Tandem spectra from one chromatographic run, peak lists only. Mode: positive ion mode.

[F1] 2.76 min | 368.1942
368.1945 100
176.1077 13
283.1413 6
284.1453 4

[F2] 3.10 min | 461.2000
461.1995 100
459.1823 19
246.1324 2
285.1312 2
202.1056 1

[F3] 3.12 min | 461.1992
461.1989 100
459.1827 39
459.1218 2

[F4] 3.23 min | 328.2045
202.1090 100
145.0511 61
123.1180 28
216.1254 26
143.0959 20
159.0657 19
81.0704 14
99.0457 12
102.0929 11
84.0831 10
245.1506 9
203.1140 8
228.1256 8
115.0396 6
227.1381 5
198.1521 5
101.0239 5
95.0878 5

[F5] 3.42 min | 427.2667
216.1220 100
159.0649 42
202.1069 25
123.1156 24
115.0389 14
242.1354 8
143.0937 7
99.0440 6
145.0494 6
102.0899 5
84.0800 5
217.1253 4
156.1022 4
324.2169 4
184.1297 3
285.1801 3

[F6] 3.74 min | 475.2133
475.2146 100
102.0908 34
473.2884 23
403.1917 11
202.1049 8
404.1951 7
123.1160 7
473.1982 6
426.2861 5
81.0708 4

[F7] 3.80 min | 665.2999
665.2993 100
663.2819 16
622.0318 7
323.7058 6
86.0988 4
129.1025 4

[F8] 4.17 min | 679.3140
679.3173 100
120.0814 2
86.0965 2

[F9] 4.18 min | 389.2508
389.2504 100
202.1080 15
123.1145 5

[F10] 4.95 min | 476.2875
476.2889 100
250.1772 18
474.2715 8
202.1053 4

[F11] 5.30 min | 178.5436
152.0616 100
153.0689 64
70.9812 19
154.0722 10
91.0558 10
174.9846 8

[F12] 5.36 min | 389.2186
389.2184 100
202.1080 3

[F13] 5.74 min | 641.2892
300.1117 100
233.0750 71
367.1484 42
119.0849 38
166.0378 20
367.6509 19
175.0435 18
242.0801 16
434.1837 13
471.1695 10
236.0880 8
434.6865 8
368.1494 7
301.1136 7
161.0954 7
153.0315 6
245.0929 6
391.1046 6

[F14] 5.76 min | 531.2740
119.0848 100
133.0632 18
263.1260 10
120.0886 10
135.0792 6
118.0843 4
129.0565 3

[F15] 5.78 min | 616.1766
616.1771 100
557.1632 35
558.1661 13
614.1809 7
555.1663 2
559.1708 2
498.1462 1
556.1704 1

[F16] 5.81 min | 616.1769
616.1771 100
557.1631 36
558.1664 14
614.1808 7
559.1710 3
555.1696 2
498.1497 1
556.1724 1

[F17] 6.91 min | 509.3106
509.3149 100
507.2987 16
184.0721 6
339.2848 5
104.1063 3

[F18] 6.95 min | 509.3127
509.3133 100
507.3009 13
184.0696 6
339.2857 3

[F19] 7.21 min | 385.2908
385.2927 100
331.2136 16
313.2073 10
163.0146 6
162.9432 4
324.3321 4

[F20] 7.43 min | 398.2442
398.2456 100
339.2183 37
184.0714 31
357.2321 14
331.2158 11
313.2036 9
163.0148 8
86.0963 7
340.2315 6
332.2289 6
124.9954 5
337.1999 5
264.2711 5
321.2062 4

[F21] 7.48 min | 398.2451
398.2453 100
184.0721 11
339.2177 10
357.2286 6
331.2141 4
337.2079 4
340.2200 3
321.2072 3
256.0009 3
264.2694 3
124.9983 2
163.0163 2
332.2117 2
313.2087 2
319.1900 2
396.2291 1

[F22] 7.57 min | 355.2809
355.2810 100
184.0741 34
264.2677 14
265.2711 10
86.0980 5
104.1073 4
185.0805 3

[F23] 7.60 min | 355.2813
355.2815 100
184.0723 21
264.2677 18
125.0005 12
265.2727 7
185.0782 4

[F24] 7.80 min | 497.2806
497.2783 100
494.5634 41
441.2178 19
495.5717 19
371.2639 18
362.2636 14
184.0705 14
371.7694 12
362.7569 11
442.2182 10
264.2680 8
380.2626 8
322.3509 8
380.7686 6
436.2094 5
372.2747 5

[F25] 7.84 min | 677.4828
677.4820 100
184.0721 43
185.0717 4

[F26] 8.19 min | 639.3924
639.3926 100
637.3757 14
184.0740 8

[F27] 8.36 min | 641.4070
641.4081 100
639.3934 21
184.0715 2
638.3735 2
556.3635 2

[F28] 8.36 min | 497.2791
494.5665 100
495.5692 45
497.2753 20
184.0728 7
494.5091 4

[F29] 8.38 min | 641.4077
641.4093 100
639.3933 16

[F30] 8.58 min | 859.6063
184.0727 100
146.9811 19
859.6062 9
675.5330 9
799.5264 8
801.5397 7
185.0772 7
677.5472 6
673.5145 6
86.0974 6
797.5009 5
856.5729 5
305.9798 4
796.4982 4
802.5398 4
672.5044 4
800.5324 4
855.5692 3

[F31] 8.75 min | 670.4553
670.4576 100
184.0700 4
312.2965 4
283.2593 4
311.2942 4

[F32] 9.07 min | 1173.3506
184.0725 100
804.5537 63
782.5688 61
805.5515 32
783.5710 28
808.5847 24
745.4785 21
756.5494 20
146.9814 20
754.5376 18
830.5662 15
723.4913 13
621.4871 11
760.5847 11
755.5356 10
809.5876 9
806.5558 8
784.5821 8

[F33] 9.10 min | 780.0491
184.0727 100
146.9813 11
723.4949 8
599.5016 6
185.0760 5
577.5198 4

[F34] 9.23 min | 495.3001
495.2992 100
242.2897 3

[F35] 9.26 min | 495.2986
495.2979 100
85.1020 13

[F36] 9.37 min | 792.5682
184.0725 100
146.9810 17
651.5332 10
185.0764 10
780.5512 8
653.5527 5
652.5388 5
186.0770 4
721.4768 4
790.5430 4
597.4832 4
749.5131 3
86.0977 3
782.5670 3
649.5173 3
781.5562 3
164.0077 3

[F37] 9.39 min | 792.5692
184.0727 100
146.9812 16
185.0761 11
651.5369 8
780.5504 6
653.5485 5
605.5509 4
652.5419 4
186.0775 4
790.5608 3
781.5593 3
86.0956 3

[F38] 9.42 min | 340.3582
340.3570 100
88.0743 14

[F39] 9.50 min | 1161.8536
780.5523 100
184.0722 89
781.5568 41
782.5658 35
721.4777 30
758.5699 21
146.9811 20
597.4893 15
783.5701 14
808.5820 14
806.5648 11
722.4822 10
759.5724 9
760.5838 8
598.4870 8
723.4945 7
809.5862 7
784.5798 7

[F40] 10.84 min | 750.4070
709.3802 100
711.3820 52
710.3826 48
712.3832 17
184.0710 4
709.2905 3

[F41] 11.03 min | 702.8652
226.9505 100
158.9616 21
362.9241 15
339.2932 8
265.9605 7
430.9142 7
129.9887 6
184.0720 5

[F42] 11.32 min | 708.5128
607.3909 100
551.3295 89
663.4537 85
495.2655 61
664.4579 49
608.3944 45
552.3319 30
496.2691 24
439.2042 11
665.4654 10
609.3975 9
553.3359 7
440.2107 4
708.5132 3
226.9515 3
129.9890 3

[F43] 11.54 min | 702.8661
226.9511 100
158.9637 17
362.9287 15
90.9761 8
430.9097 6
294.9374 5
339.2891 4
265.9648 4

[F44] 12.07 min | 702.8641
226.9501 100
158.9637 23
339.2884 22
362.9266 21
90.9775 10
294.9405 8
430.9146 7
340.2884 6
184.0705 5
227.9545 4
265.9622 4

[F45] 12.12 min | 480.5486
480.5511 100
480.4765 5

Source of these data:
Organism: Mus musculus
MS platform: impact
Preparation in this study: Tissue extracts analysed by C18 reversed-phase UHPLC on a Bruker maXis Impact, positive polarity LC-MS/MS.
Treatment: Candida colonization
Method: C18 RP-UHPLC positive maXis Impact
Material: cervix
Accession: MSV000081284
